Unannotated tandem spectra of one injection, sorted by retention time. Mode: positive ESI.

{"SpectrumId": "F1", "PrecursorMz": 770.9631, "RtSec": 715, "peak_list": [[226.9500, 100], [430.9142, 48], [158.9648, 31], [362.9251, 30], [498.9040, 28], [227.9561, 19], [634.8716, 16], [566.8880, 15], [702.8489, 14], [265.9669, 11], [116.9259, 9], [189.1613, 8], [635.8677, 8], [184.8782, 7], [243.9485, 7], [537.9128, 7], [768.5113, 7], [218.1204, 7], [242.9289, 7], [613.4269, 7], [713.5104, 7], [744.4920, 7]]}

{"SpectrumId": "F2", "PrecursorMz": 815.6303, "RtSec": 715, "peak_list": [[226.9522, 100], [583.8818, 46], [150.1261, 38], [719.8547, 37], [189.0874, 36], [307.0978, 34], [393.2925, 32], [397.2422, 32], [158.9755, 32], [294.9395, 31], [227.1247, 30], [412.9147, 30], [158.9579, 29], [141.0912, 28], [616.7679, 28], [207.1047, 28], [813.5507, 27], [134.0873, 26], [276.9435, 26], [444.0820, 26], [577.4854, 26], [577.7579, 26]]}

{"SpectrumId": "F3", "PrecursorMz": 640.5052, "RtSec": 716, "peak_list": [[637.5363, 100], [638.5403, 97], [430.9055, 13], [570.3156, 12], [283.2634, 12], [638.2234, 12], [573.5233, 11], [122.0932, 10], [635.6442, 10], [236.9845, 9], [375.1840, 9], [304.9675, 9], [591.2953, 9], [174.8400, 9], [226.9554, 9], [136.1087, 8], [362.9410, 8], [436.9339, 8], [469.9469, 8], [602.8525, 8], [261.1601, 8], [401.9541, 8]]}

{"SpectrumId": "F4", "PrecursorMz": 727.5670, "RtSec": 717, "peak_list": [[725.5950, 100], [686.4407, 27], [685.4465, 22], [430.9186, 20], [226.9496, 20], [362.9264, 18], [658.3729, 18], [698.4941, 14], [657.3420, 14], [420.7955, 14], [391.9120, 13], [450.4314, 13], [213.1789, 13], [272.1887, 13], [441.3097, 13], [658.0411, 13], [725.7346, 13], [218.9201, 12], [524.9292, 12], [522.9479, 12], [723.4885, 12], [135.0173, 11]]}

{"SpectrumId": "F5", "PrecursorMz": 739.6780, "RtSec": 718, "peak_list": [[609.4316, 100], [226.9516, 78], [265.9611, 65], [158.9612, 52], [737.4938, 51], [362.9284, 49], [301.1196, 40], [511.3554, 37], [497.3363, 36], [537.9184, 35], [539.4011, 33], [413.2572, 33], [610.4290, 32], [525.3784, 31], [721.5501, 30], [609.3463, 29], [469.9278, 28], [594.3990, 28], [129.9864, 28], [399.2248, 28], [430.9167, 28], [441.2983, 28]]}

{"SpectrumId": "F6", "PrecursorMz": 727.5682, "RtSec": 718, "peak_list": [[725.5902, 100], [226.9508, 43], [158.9650, 36], [686.4417, 27], [430.9146, 25], [724.5330, 25], [252.8826, 20], [657.3517, 20], [552.1052, 20], [503.3222, 19], [291.1914, 18], [442.2961, 18], [524.8274, 17], [184.8852, 17], [216.0002, 17], [591.2644, 17], [271.1240, 16], [200.9536, 16], [216.1376, 16], [271.1552, 16], [320.8729, 16], [692.4794, 16]]}

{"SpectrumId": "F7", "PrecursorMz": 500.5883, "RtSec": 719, "peak_list": [[226.9513, 100], [362.9227, 34], [294.9366, 17], [430.9141, 15], [158.9616, 13], [363.9322, 10], [184.8866, 9], [476.9571, 9], [388.8628, 9], [437.2487, 8], [291.1982, 7], [411.2831, 7], [197.9859, 7], [399.2307, 6], [458.9761, 6], [459.9485, 6], [226.1205, 6], [228.9523, 6], [463.7801, 6], [498.2591, 6], [187.0539, 5], [468.7643, 5]]}

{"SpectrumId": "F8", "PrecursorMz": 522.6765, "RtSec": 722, "peak_list": [[520.5786, 100], [270.3147, 86], [184.8904, 63], [520.3293, 58], [455.2965, 45], [506.5621, 42], [320.8615, 42], [456.3136, 40], [490.8059, 38], [479.2633, 37], [519.5726, 37], [270.2798, 36], [283.1349, 36], [310.8905, 35], [500.2983, 33], [210.1063, 33], [441.3113, 33], [159.0621, 32], [380.9226, 32], [249.9199, 31], [355.2495, 31], [442.2983, 31]]}

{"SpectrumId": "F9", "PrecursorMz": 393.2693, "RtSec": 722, "peak_list": [[226.9507, 100], [171.0679, 64], [149.0268, 61], [284.2979, 59], [185.0419, 56], [391.7009, 55], [228.2038, 54], [388.4391, 54], [391.3465, 51], [360.6668, 49], [363.7912, 48], [115.0755, 46], [257.0658, 45], [265.9562, 44], [391.1979, 44], [158.9630, 43]]}

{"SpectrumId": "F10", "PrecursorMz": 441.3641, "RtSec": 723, "peak_list": [[438.2500, 100], [439.2285, 86], [439.4997, 65], [367.2035, 58], [438.4975, 54], [439.3405, 52], [316.1507, 46], [304.9772, 44], [438.2984, 44], [242.2838, 42], [275.1034, 42], [439.3739, 42], [99.0421, 41], [371.1950, 39], [357.1460, 38], [136.1147, 36], [232.0888, 35], [249.9346, 35], [173.0803, 34], [274.1373, 33], [341.1666, 33], [416.8512, 33]]}

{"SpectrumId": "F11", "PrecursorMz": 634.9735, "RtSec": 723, "peak_list": [[226.9505, 100], [362.9218, 88], [430.9119, 87], [158.9642, 47], [569.3110, 22], [283.2580, 17], [431.9300, 16], [632.4128, 16], [364.9283, 16], [633.4014, 15], [252.8845, 14], [432.9060, 14], [498.8922, 14], [617.5345, 13], [566.8831, 13], [604.8282, 13], [201.0684, 11], [121.0444, 11], [198.9578, 10], [338.3242, 10], [247.2052, 10], [294.9337, 10]]}

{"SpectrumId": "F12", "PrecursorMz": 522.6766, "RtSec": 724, "peak_list": [[270.3145, 100], [520.5794, 98], [184.8885, 57], [158.9600, 54], [388.8671, 52], [520.3135, 40], [122.0978, 37], [462.2047, 37], [504.4797, 37], [226.9567, 36], [245.1739, 36], [321.8741, 36], [268.3088, 33], [252.8730, 32], [519.5671, 31], [270.2799, 30], [282.3098, 28], [316.1982, 28], [183.1717, 28], [443.7831, 28], [388.8436, 27], [475.1014, 27]]}

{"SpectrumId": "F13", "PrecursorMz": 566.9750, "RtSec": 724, "peak_list": [[226.9525, 100], [158.9640, 62], [430.9160, 52], [362.9270, 47], [294.9381, 27], [363.9318, 17], [564.3843, 17], [464.5185, 13], [431.9376, 11], [263.1483, 10], [265.9607, 9], [325.0735, 9], [130.0011, 9], [228.9569, 9], [565.2818, 9], [227.9515, 9], [270.2778, 9], [523.5588, 9], [534.3252, 9], [417.2635, 9], [497.3923, 9], [362.9971, 8]]}

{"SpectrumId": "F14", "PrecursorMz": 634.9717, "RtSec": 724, "peak_list": [[226.9510, 100], [362.9261, 93], [430.9167, 65], [158.9647, 55], [569.3235, 25], [283.2621, 14], [294.9418, 14], [498.8953, 12], [633.4707, 12], [568.8945, 11], [239.0591, 10], [257.1404, 10], [633.4158, 10], [192.1804, 10], [295.1778, 10], [617.4207, 10], [631.6277, 10], [570.3190, 9], [90.9778, 9], [598.9000, 9], [633.3406, 9], [177.1254, 8]]}

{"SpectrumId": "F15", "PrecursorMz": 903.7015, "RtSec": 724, "peak_list": [[226.9532, 100], [661.3096, 34], [294.9371, 29], [770.8466, 23], [702.8705, 21], [362.9257, 17], [575.2648, 17], [498.9104, 16], [430.9084, 14], [634.8778, 13], [901.5630, 12], [662.3093, 12], [245.0960, 10], [158.9615, 10], [901.5178, 9], [223.9445, 8], [771.8629, 8], [300.9732, 8], [548.2749, 7], [571.4745, 7], [364.9286, 7], [494.5713, 7]]}

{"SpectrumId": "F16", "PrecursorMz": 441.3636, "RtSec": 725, "peak_list": [[438.5017, 100], [438.2457, 52], [439.2449, 46], [177.1122, 44], [439.4932, 42], [197.9776, 37], [199.0738, 37], [226.9591, 36], [217.1129, 35], [275.1113, 35], [364.2560, 35], [253.1420, 34], [396.4268, 34], [377.1781, 34], [365.1604, 33], [376.2628, 33], [399.2514, 33], [111.1127, 31], [357.1476, 31], [294.2111, 30], [438.1255, 30], [260.9836, 30]]}

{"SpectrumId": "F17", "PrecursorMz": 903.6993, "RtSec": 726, "peak_list": [[226.9514, 100], [634.8770, 27], [362.9228, 27], [498.8996, 25], [661.2991, 22], [702.8715, 19], [473.2536, 17], [576.2655, 16], [430.9085, 13], [158.9675, 13], [592.2715, 12], [294.9398, 12], [838.8504, 11], [575.2562, 11], [886.5530, 11], [591.2577, 10], [516.2389, 10], [635.2761, 10], [566.8951, 10], [352.8997, 9], [662.3115, 9], [901.6529, 9]]}

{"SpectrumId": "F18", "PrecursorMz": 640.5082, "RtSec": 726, "peak_list": [[637.5374, 100], [638.5390, 65], [122.0943, 16], [371.1584, 15], [150.1299, 12], [383.2502, 12], [570.3143, 12], [312.3075, 11], [252.8666, 11], [262.1357, 10], [638.4578, 10], [391.1948, 10], [597.5225, 10], [223.1680, 10], [336.9249, 10], [571.3079, 10], [283.2553, 9], [373.3275, 9], [570.3666, 9], [617.9033, 9], [284.2555, 9], [304.9666, 9]]}

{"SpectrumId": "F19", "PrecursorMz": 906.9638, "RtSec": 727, "peak_list": [[226.9502, 100], [634.8714, 40], [903.5652, 34], [362.9229, 30], [430.9138, 27], [498.9028, 27], [770.8517, 26], [904.5657, 26], [158.9620, 19], [592.2572, 19], [662.3050, 18], [661.2961, 17], [533.2421, 16], [516.2426, 16], [841.3057, 14], [200.9554, 13], [494.5701, 11], [532.2335, 11], [702.8635, 11], [733.8666, 11], [821.9338, 11], [311.2976, 10]]}

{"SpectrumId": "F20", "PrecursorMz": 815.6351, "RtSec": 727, "peak_list": [[226.9526, 100], [136.1100, 41], [634.8768, 40], [362.9201, 37], [533.3386, 37], [815.6233, 37], [813.4955, 36], [423.3421, 34], [545.4276, 34], [401.9429, 32], [430.9089, 32], [702.8561, 32], [813.8929, 32], [137.1007, 31], [466.2365, 31], [256.9158, 30], [583.8771, 30], [150.1211, 30], [535.4269, 30], [813.4559, 30], [267.9588, 29], [240.9969, 28]]}

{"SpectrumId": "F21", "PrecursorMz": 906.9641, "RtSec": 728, "peak_list": [[227.0070, 100], [635.0292, 44], [431.0169, 35], [363.0137, 31], [771.0378, 27], [903.7888, 19], [904.7729, 14], [158.9995, 14], [567.0341, 11], [703.0275, 10], [591.3899, 10], [499.0125, 9], [576.3981, 9], [661.4603, 9], [494.6764, 9], [442.3928, 8], [320.9514, 8], [317.3252, 8], [473.3548, 8], [638.1337, 8], [768.6204, 8], [198.1338, 7]]}

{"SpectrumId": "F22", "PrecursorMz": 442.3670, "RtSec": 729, "peak_list": [[439.3378, 100], [436.8100, 57], [253.2053, 55], [440.3108, 50], [395.4517, 45], [305.0529, 43], [374.9790, 42], [367.4220, 40], [375.2758, 40], [169.0046, 38], [215.1632, 38], [371.3232, 38], [130.0183, 36], [365.4258, 36], [405.3510, 36], [215.1398, 35], [173.1431, 34], [271.2097, 34], [276.1777, 34], [402.4674, 34], [415.3525, 34], [440.3734, 33]]}

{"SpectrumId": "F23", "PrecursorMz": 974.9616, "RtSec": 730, "peak_list": [[227.0588, 100], [431.1191, 47], [363.0992, 46], [703.1995, 27], [771.2310, 18], [635.1757, 17], [839.2357, 16], [499.1429, 13], [567.1727, 13], [704.2304, 13], [839.3602, 13], [973.0367, 12], [907.2698, 12], [840.2540, 11], [295.0872, 11], [297.2141, 10], [565.1107, 10], [159.0383, 9], [224.9767, 9], [455.5320, 9], [505.1694, 9], [910.7798, 9]]}

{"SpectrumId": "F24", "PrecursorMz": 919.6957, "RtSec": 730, "peak_list": [[227.0609, 100], [478.5106, 81], [578.5669, 80], [579.5745, 67], [506.5118, 66], [535.5181, 66], [431.1282, 61], [507.5262, 61], [477.4973, 57], [476.4821, 50], [563.5352, 50], [651.5906, 50], [591.5779, 49], [720.6956, 48], [901.9764, 47], [491.4760, 46], [266.0918, 45], [534.5147, 44], [604.5490, 44], [633.5709, 44], [537.5054, 43], [503.4869, 43]]}

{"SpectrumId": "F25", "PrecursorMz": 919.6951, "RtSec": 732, "peak_list": [[578.5664, 100], [477.4937, 91], [506.5134, 75], [563.5333, 71], [227.0616, 64], [504.4923, 64], [536.4957, 59], [519.5245, 56], [507.5235, 50], [518.4822, 50], [579.5664, 49], [535.5273, 49], [564.5439, 48], [591.5428, 46], [622.5773, 44], [491.4782, 43], [652.5991, 42], [519.4819, 39], [902.9880, 37], [623.5794, 36], [476.4880, 35], [505.5012, 33]]}

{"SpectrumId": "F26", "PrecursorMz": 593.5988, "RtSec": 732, "peak_list": [[590.7110, 100], [525.5374, 94], [227.0626, 81], [252.9912, 54], [591.6844, 54], [457.0546, 52], [417.4497, 41], [266.0898, 41], [519.7422, 40], [527.5432, 40], [231.1906, 38], [496.5571, 38], [527.1052, 37], [553.8430, 37], [563.6426, 37], [528.2070, 36], [162.1216, 35], [529.7451, 35], [530.0698, 35], [539.5335, 35], [114.1069, 34], [157.0654, 34]]}

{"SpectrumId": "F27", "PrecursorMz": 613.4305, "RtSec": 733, "peak_list": [[227.0572, 100], [431.1313, 91], [611.6675, 89], [475.1540, 85], [363.0941, 84], [210.1515, 77], [538.5353, 72], [147.1329, 71], [338.1750, 69], [407.1324, 69], [221.1964, 68], [549.7615, 68], [576.7979, 68], [214.2191, 64], [481.4739, 61], [611.1862, 61], [552.2469, 60], [283.1797, 57], [524.8184, 57], [94.1067, 56], [371.2848, 56], [611.7915, 56]]}

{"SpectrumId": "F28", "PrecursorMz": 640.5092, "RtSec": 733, "peak_list": [[637.8452, 100], [638.8473, 52], [570.5850, 18], [637.7323, 18], [636.5833, 16], [598.9031, 15], [574.6632, 13], [185.0730, 13], [185.1948, 12], [271.1065, 12], [369.1342, 12], [227.0635, 11], [303.2886, 11], [451.3340, 11], [520.8368, 11], [475.5055, 10], [571.5966, 10], [184.1913, 10], [405.0909, 10], [499.1550, 10], [609.1655, 10], [271.2769, 10]]}

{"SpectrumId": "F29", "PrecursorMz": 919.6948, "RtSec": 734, "peak_list": [[578.5679, 100], [563.5337, 97], [506.5132, 73], [491.4797, 67], [477.4955, 59], [622.5829, 58], [536.5027, 56], [227.0591, 52], [519.5270, 51], [535.5151, 49], [579.5672, 45], [604.5605, 44], [564.5355, 43], [652.6031, 41], [518.4795, 40], [591.5467, 39], [609.5587, 39], [651.5916, 39], [901.9806, 35], [562.5287, 35], [476.4893, 34], [549.5206, 30]]}

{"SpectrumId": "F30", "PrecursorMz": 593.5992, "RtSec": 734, "peak_list": [[525.5423, 100], [526.5527, 48], [492.7908, 33], [227.0599, 32], [529.5660, 29], [591.6984, 28], [573.1608, 26], [574.8775, 25], [185.0674, 23], [523.5101, 23], [550.6667, 23], [590.9025, 22], [215.1900, 21], [389.0372, 21], [457.0539, 21], [464.7488, 21], [523.5830, 21], [423.4362, 21], [158.9040, 20], [253.9926, 20], [455.1769, 20], [509.5262, 20]]}

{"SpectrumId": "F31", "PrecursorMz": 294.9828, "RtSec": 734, "peak_list": [[159.0410, 100], [227.0607, 64], [160.2103, 28], [293.3499, 9], [91.0176, 8], [113.8391, 7], [228.0689, 7], [142.1884, 5]]}

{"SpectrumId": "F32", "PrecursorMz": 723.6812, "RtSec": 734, "peak_list": [[721.9067, 100], [227.0566, 74], [685.7594, 53], [159.0420, 44], [653.7251, 39], [657.6774, 37], [686.7611, 37], [431.1185, 36], [165.0975, 34], [449.1122, 28], [720.9440, 28], [712.3232, 27], [244.2526, 27], [266.0998, 27], [295.0745, 27], [271.1030, 26], [337.0936, 26], [372.3476, 26], [421.3582, 26], [516.1408, 26], [557.5256, 25], [705.7833, 25]]}

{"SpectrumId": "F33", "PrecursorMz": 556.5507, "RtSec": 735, "peak_list": [[421.1083, 100], [217.0300, 89], [227.0574, 89], [554.8546, 89], [553.6526, 82], [232.2747, 79], [273.2006, 79], [303.2497, 77], [520.5897, 72], [363.0994, 70], [471.4369, 69], [422.1505, 65], [159.0342, 63], [423.3003, 63], [439.4336, 63], [509.7121, 63], [553.5946, 63], [487.5583, 62], [295.0843, 61], [521.5711, 61], [219.0225, 59], [423.0751, 59]]}

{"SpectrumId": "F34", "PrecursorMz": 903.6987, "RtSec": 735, "peak_list": [[227.0617, 100], [363.1046, 56], [159.0409, 34], [635.1799, 30], [431.1250, 25], [771.2211, 24], [901.9814, 23], [591.5419, 22], [499.1397, 20], [295.0772, 16], [772.8538, 16], [567.1507, 15], [266.0904, 14], [703.1994, 14], [772.2150, 14], [532.4984, 14], [531.4838, 11], [483.2347, 11], [299.2563, 11], [189.1836, 10], [253.1948, 10], [606.1711, 10]]}

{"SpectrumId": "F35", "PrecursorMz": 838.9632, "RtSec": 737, "peak_list": [[227.0601, 100], [567.1625, 28], [703.1974, 24], [363.1013, 21], [431.1251, 21], [771.8450, 20], [159.0364, 15], [635.1880, 15], [704.2069, 14], [295.0782, 12], [499.1369, 11], [636.1839, 10], [838.9750, 8], [500.1415, 7], [503.1834, 7], [773.8477, 7], [399.4774, 6], [333.1677, 6], [345.0865, 6], [493.5005, 6], [527.6708, 6], [772.8481, 6]]}

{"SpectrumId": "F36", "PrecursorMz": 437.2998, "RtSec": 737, "peak_list": [[435.4345, 100], [421.4148, 89], [435.4865, 87], [186.9809, 81], [315.3004, 81], [373.3770, 81], [215.1868, 79], [305.1243, 77], [305.3016, 77], [125.1582, 75], [303.1216, 74], [241.1485, 72], [306.9139, 72], [150.0950, 68], [350.3529, 68], [435.3835, 68], [413.3234, 66], [200.2025, 60], [321.0205, 53]]}

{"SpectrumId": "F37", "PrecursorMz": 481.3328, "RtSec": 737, "peak_list": [[441.5077, 100], [442.5184, 72], [145.0757, 31], [412.4498, 25], [105.0396, 25], [471.4508, 25], [316.3190, 23], [446.4920, 22], [365.0401, 21], [478.5342, 21], [209.1410, 21], [478.3775, 21], [439.4712, 19], [349.3254, 18], [478.7735, 17], [129.0105, 16], [150.0170, 16], [438.6738, 15], [479.4796, 12]]}

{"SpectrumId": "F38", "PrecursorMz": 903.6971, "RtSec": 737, "peak_list": [[227.0609, 100], [635.1875, 24], [159.0378, 24], [363.1003, 20], [431.1250, 16], [295.0788, 13], [703.2010, 13], [591.5374, 12], [592.5474, 12], [704.2233, 11], [567.1686, 11], [851.9191, 11], [901.9623, 10], [499.1403, 10], [636.2103, 9], [883.9714, 9], [319.3528, 9], [533.5850, 9], [359.3810, 8], [363.4258, 8], [663.6260, 8], [364.1014, 8]]}

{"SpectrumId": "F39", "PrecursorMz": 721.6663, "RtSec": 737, "peak_list": [[227.0594, 100], [719.1583, 81], [363.1023, 53], [657.6854, 52], [243.0406, 49], [159.0406, 40], [499.1384, 40], [448.1273, 37], [406.1883, 31], [245.0679, 28], [716.4183, 28], [323.2879, 27], [421.1411, 27], [312.0785, 27], [421.0839, 27], [618.1720, 25], [387.3269, 24], [470.4099, 23], [516.1453, 23], [567.1813, 22], [180.2175, 22], [201.0479, 22]]}

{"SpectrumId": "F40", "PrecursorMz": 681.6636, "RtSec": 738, "peak_list": [[679.8669, 100], [227.0621, 95], [159.0367, 67], [614.6463, 59], [613.6509, 55], [189.1755, 51], [678.8099, 50], [456.5276, 45], [201.0423, 43], [266.0892, 43], [443.5446, 41], [511.4887, 41], [679.2550, 41], [679.7962, 40], [253.2643, 39], [567.1625, 39], [158.0669, 38], [635.3924, 38], [663.7825, 38], [514.0171, 37], [615.6509, 37], [661.7585, 37]]}

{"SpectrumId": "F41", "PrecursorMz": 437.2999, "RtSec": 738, "peak_list": [[403.4333, 100], [273.1909, 96], [315.2015, 95], [435.5063, 93], [252.9920, 87], [237.0921, 79], [406.0961, 79], [165.0921, 75], [184.9778, 73], [233.0884, 71], [301.3328, 71], [371.3569, 71], [395.3431, 71], [217.2119, 70], [159.0367, 68], [312.2719, 68], [373.2924, 68], [267.1877, 66], [318.3045, 66], [368.2605, 66], [435.4204, 66], [185.9807, 64]]}

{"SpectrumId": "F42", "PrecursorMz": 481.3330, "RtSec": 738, "peak_list": [[441.5074, 100], [479.4721, 42], [478.9785, 42], [438.6851, 39], [411.3269, 38], [478.7956, 35], [169.0668, 34], [187.1715, 31], [228.1287, 28], [276.2919, 28], [130.0502, 28], [343.3960, 27], [439.6883, 26], [474.5198, 26], [449.4703, 25], [300.0523, 25], [394.1212, 24], [227.0585, 23], [479.5580, 23], [171.1487, 23], [412.4660, 23], [478.5604, 23]]}

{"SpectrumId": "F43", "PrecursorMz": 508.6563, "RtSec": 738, "peak_list": [[438.4539, 100], [421.4067, 90], [437.4455, 87], [506.7679, 83], [506.8174, 83], [490.5382, 77], [143.0975, 71], [305.1278, 65], [327.3481, 60], [338.3647, 59], [470.0345, 58], [505.4543, 56], [375.3839, 51], [381.3804, 51], [171.0549, 49], [333.3167, 49], [382.0025, 48], [452.0141, 48], [331.3320, 46], [339.3172, 46], [506.0477, 46], [441.5116, 45]]}

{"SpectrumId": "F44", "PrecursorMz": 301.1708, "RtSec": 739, "peak_list": [[184.9763, 100], [284.3291, 77], [244.2429, 70], [233.2495, 67], [263.3173, 65], [231.1962, 63], [283.3079, 63], [163.9102, 62], [299.3331, 45]]}

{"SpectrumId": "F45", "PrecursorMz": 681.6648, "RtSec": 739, "peak_list": [[227.0617, 100], [679.8747, 63], [679.7861, 62], [529.5925, 48], [613.6453, 43], [137.9519, 41], [448.1208, 41], [614.6366, 38], [151.1943, 38], [229.0674, 36], [679.7730, 35], [213.2147, 34], [363.1079, 34], [251.0014, 33], [424.4976, 33], [169.1288, 32], [302.3596, 32], [638.7679, 32], [244.0593, 30], [431.1163, 30], [678.7750, 30], [198.0695, 29]]}

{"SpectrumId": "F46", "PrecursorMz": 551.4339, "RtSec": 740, "peak_list": [[481.4958, 100], [227.0594, 78], [549.7496, 65], [254.7646, 58], [425.1039, 52], [129.1529, 49], [431.1246, 47], [465.4628, 47], [484.5043, 45], [480.2510, 43], [464.7372, 41], [331.1398, 41], [186.1734, 40], [166.1679, 39], [493.8010, 39], [482.4898, 38], [334.1018, 36], [425.4179, 36], [548.6639, 36], [548.7944, 36], [394.0933, 35], [159.0433, 34]]}

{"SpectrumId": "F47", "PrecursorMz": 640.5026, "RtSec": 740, "peak_list": [[638.8443, 100], [637.8429, 79], [227.0582, 46], [569.5867, 34], [363.1209, 32], [595.3268, 20], [371.3567, 20], [130.0524, 17], [364.1583, 17], [637.9456, 16], [331.2739, 16], [217.0329, 15], [347.3305, 15], [499.1404, 15], [572.5595, 15], [573.6296, 15], [402.1206, 14], [459.1678, 14], [468.5165, 14], [638.6666, 14], [163.0780, 14], [553.5688, 14]]}

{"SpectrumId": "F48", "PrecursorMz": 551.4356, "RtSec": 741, "peak_list": [[549.7451, 100], [481.4909, 56], [227.0595, 43], [464.7468, 36], [468.3224, 34], [381.4615, 33], [244.0593, 32], [482.5005, 31], [483.5275, 30], [187.1681, 28], [509.7925, 28], [431.1243, 26], [130.0569, 26], [503.4715, 25], [155.0782, 24], [467.4828, 23], [499.4825, 22], [159.0391, 22], [425.4260, 22], [441.9526, 22], [266.0889, 21], [508.8178, 21]]}

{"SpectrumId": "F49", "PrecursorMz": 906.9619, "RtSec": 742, "peak_list": [[227.0583, 100], [363.0995, 47], [635.1835, 35], [905.0005, 31], [431.1234, 31], [903.9998, 28], [567.1641, 26], [295.0779, 21], [839.2305, 21], [703.2029, 18], [636.1967, 16], [771.2142, 15], [902.9824, 15], [470.1566, 15], [159.0384, 13], [495.8119, 13], [120.0456, 12], [690.2277, 12], [593.1238, 11], [704.2012, 10], [365.0980, 10], [266.0871, 9]]}

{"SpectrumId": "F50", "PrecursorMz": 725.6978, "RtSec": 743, "peak_list": [[685.7637, 100], [686.7652, 50], [687.7657, 22], [227.0614, 19], [159.0412, 18], [363.1181, 17], [657.6853, 13], [723.9349, 12], [353.0811, 12], [235.2384, 11], [595.6179, 11], [391.3834, 10], [551.6046, 10], [705.2371, 10], [253.0012, 10], [402.1365, 10], [561.6014, 10], [499.1667, 10], [441.5344, 10], [283.1219, 9], [643.2018, 9], [663.3510, 9]]}

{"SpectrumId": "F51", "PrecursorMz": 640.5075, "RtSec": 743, "peak_list": [[637.8386, 100], [638.8480, 89], [637.7398, 44], [569.5965, 31], [227.0643, 31], [574.5277, 24], [198.0702, 23], [638.6390, 23], [261.2637, 22], [335.1210, 22], [638.2746, 22], [390.1479, 22], [371.3417, 22], [520.8353, 22], [536.8306, 22], [130.0501, 21], [131.0507, 21], [223.1923, 20], [638.9241, 20], [159.0592, 20], [233.2006, 19], [347.3229, 19]]}

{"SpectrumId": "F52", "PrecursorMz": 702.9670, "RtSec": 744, "peak_list": [[227.0591, 100], [431.1212, 65], [159.0392, 27], [551.5896, 18], [363.1025, 17], [499.1411, 16], [495.5010, 12], [700.7365, 11], [567.1660, 10], [432.1237, 10], [198.0676, 9], [666.3334, 8], [568.1657, 8], [529.2950, 8], [161.0460, 7], [700.6785, 7], [663.6850, 7], [595.2057, 7], [397.7488, 7], [701.0021, 6], [227.1077, 6], [266.1054, 6]]}

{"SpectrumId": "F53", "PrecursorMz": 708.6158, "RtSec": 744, "peak_list": [[495.5022, 100], [663.7700, 52], [551.5947, 44], [496.5074, 43], [607.6898, 37], [439.4156, 37], [664.7808, 33], [227.0581, 19], [497.5095, 16], [552.5944, 16], [267.3210, 12], [705.1849, 12], [705.8445, 12], [440.4194, 11], [665.7722, 11], [608.6887, 10], [462.0983, 10], [567.1562, 10], [541.1423, 9], [614.3478, 8], [439.1834, 8], [441.1794, 8]]}

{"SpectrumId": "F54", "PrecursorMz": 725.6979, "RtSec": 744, "peak_list": [[685.7651, 100], [686.7670, 63], [687.7698, 13], [688.7795, 3], [227.0524, 3], [723.9033, 3], [183.1955, 2], [159.0424, 2], [684.3271, 2], [687.5780, 2], [61.9285, 2], [639.6790, 2], [107.1264, 2]]}

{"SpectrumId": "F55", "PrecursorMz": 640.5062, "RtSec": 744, "peak_list": [[638.8466, 100], [637.8400, 92], [227.0578, 49], [569.5925, 35], [638.6404, 34], [363.1071, 31], [507.1976, 31], [573.6145, 28], [243.2486, 25], [295.0866, 25], [431.1620, 25], [638.6776, 23], [266.0989, 23], [499.1628, 23], [605.6814, 22], [159.0445, 21], [122.1505, 21], [574.1229, 19], [583.5946, 19], [637.6118, 19], [176.0365, 19], [438.1829, 19]]}

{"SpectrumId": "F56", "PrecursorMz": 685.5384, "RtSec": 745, "peak_list": [[683.7639, 100], [682.8959, 29], [681.8944, 25], [159.0380, 22], [683.8992, 19], [363.1070, 17], [227.0600, 15], [312.0790, 8], [682.7523, 8], [214.2597, 7], [341.1779, 7], [239.2334, 6], [665.7875, 6], [271.1096, 6]]}

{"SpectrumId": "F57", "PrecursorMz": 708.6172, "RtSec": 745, "peak_list": [[495.5050, 100], [663.7742, 63], [551.5950, 58], [664.7782, 39], [439.4155, 34], [496.5085, 31], [607.6843, 26], [552.5984, 23], [608.6901, 17], [665.7820, 10], [497.5129, 8], [440.4218, 8], [159.0357, 7], [705.4819, 6], [227.0583, 6], [383.3253, 5], [553.6006, 5], [431.1213, 4], [705.8621, 4], [706.4851, 4], [609.6989, 4], [276.3386, 4]]}

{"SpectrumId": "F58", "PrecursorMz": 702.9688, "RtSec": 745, "peak_list": [[431.1227, 100], [227.0600, 82], [495.5059, 66], [663.7786, 50], [159.0405, 46], [363.1017, 36], [567.1562, 23], [499.1434, 22], [607.6863, 17], [439.4161, 17], [568.1817, 13], [295.0824, 11], [699.9421, 11], [505.7709, 11], [551.5955, 11], [295.2524, 10], [238.1111, 10], [361.0550, 10], [571.6990, 10], [370.3685, 9], [162.1671, 9], [430.1879, 9]]}

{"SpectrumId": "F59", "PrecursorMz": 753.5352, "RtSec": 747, "peak_list": [[685.7664, 100], [686.7676, 44], [227.0645, 31], [419.9613, 27], [363.1055, 19], [687.7692, 17], [431.1232, 14], [751.8112, 13], [94.1081, 13], [751.8873, 11], [751.1812, 11], [133.0545, 11], [683.7653, 10], [419.4607, 9], [703.2141, 9], [311.0425, 9], [735.0942, 9], [687.8418, 9], [750.8322, 9], [321.0307, 8], [715.3010, 8], [290.1515, 8]]}

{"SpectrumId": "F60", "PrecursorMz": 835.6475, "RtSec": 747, "peak_list": [[173.1607, 100], [227.0596, 52], [567.1690, 30], [703.2090, 14], [431.1193, 13], [174.1643, 12], [159.0416, 12], [295.0816, 10], [499.1434, 8], [568.1694, 6], [635.1786, 6], [174.2152, 6], [175.2151, 5], [130.0527, 5], [332.3948, 4], [704.2136, 4], [176.2299, 4], [765.8841, 4], [766.9625, 4], [215.2309, 4], [749.8780, 4], [91.0390, 4]]}

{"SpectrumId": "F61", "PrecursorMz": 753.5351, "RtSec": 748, "peak_list": [[685.7657, 100], [686.7670, 43], [94.1102, 25], [227.0598, 13], [683.7652, 12], [419.4497, 12], [266.0836, 10], [687.7748, 9], [751.8729, 9], [420.4554, 7], [419.9615, 7], [688.7939, 7], [712.7050, 7], [363.0951, 6], [709.7167, 6], [681.8201, 6], [703.1993, 6], [172.2049, 6], [750.5150, 6], [228.0667, 6], [130.0457, 6], [441.1628, 6]]}

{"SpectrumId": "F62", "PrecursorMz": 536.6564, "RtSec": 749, "peak_list": [[227.0611, 100], [266.0935, 97], [155.1478, 70], [454.0029, 66], [167.1315, 56], [337.0809, 56], [229.2122, 52], [534.9059, 52], [177.0391, 49], [199.0773, 48], [317.9637, 48], [158.0919, 45], [459.1596, 45], [503.3472, 45], [334.1175, 44], [281.1793, 43], [505.3586, 43], [333.3131, 41], [490.0271, 41], [208.1392, 40], [225.9964, 40], [331.0025, 40]]}

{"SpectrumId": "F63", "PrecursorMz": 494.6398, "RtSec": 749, "peak_list": [[227.0068, 100], [363.0170, 28], [491.4005, 14], [492.6714, 13], [195.0374, 12], [461.9095, 10], [453.9249, 10], [379.8904, 9], [437.3441, 9], [455.4184, 9], [293.0440, 9], [437.3733, 9], [492.9701, 8], [158.9983, 8], [365.1674, 8], [451.4944, 8], [463.3863, 8], [492.4215, 8], [225.8459, 8], [228.0073, 7], [431.0105, 7], [404.9680, 7]]}

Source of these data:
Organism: Cyanobacteria
Acquired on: maXis
Preparation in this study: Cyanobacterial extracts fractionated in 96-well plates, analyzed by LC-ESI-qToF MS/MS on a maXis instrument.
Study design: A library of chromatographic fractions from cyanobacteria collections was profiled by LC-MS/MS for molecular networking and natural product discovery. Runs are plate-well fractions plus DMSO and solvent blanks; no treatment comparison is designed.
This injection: method: LC-ESI-qToF MS/MS, maXis
Dataset: Cyanobacteria
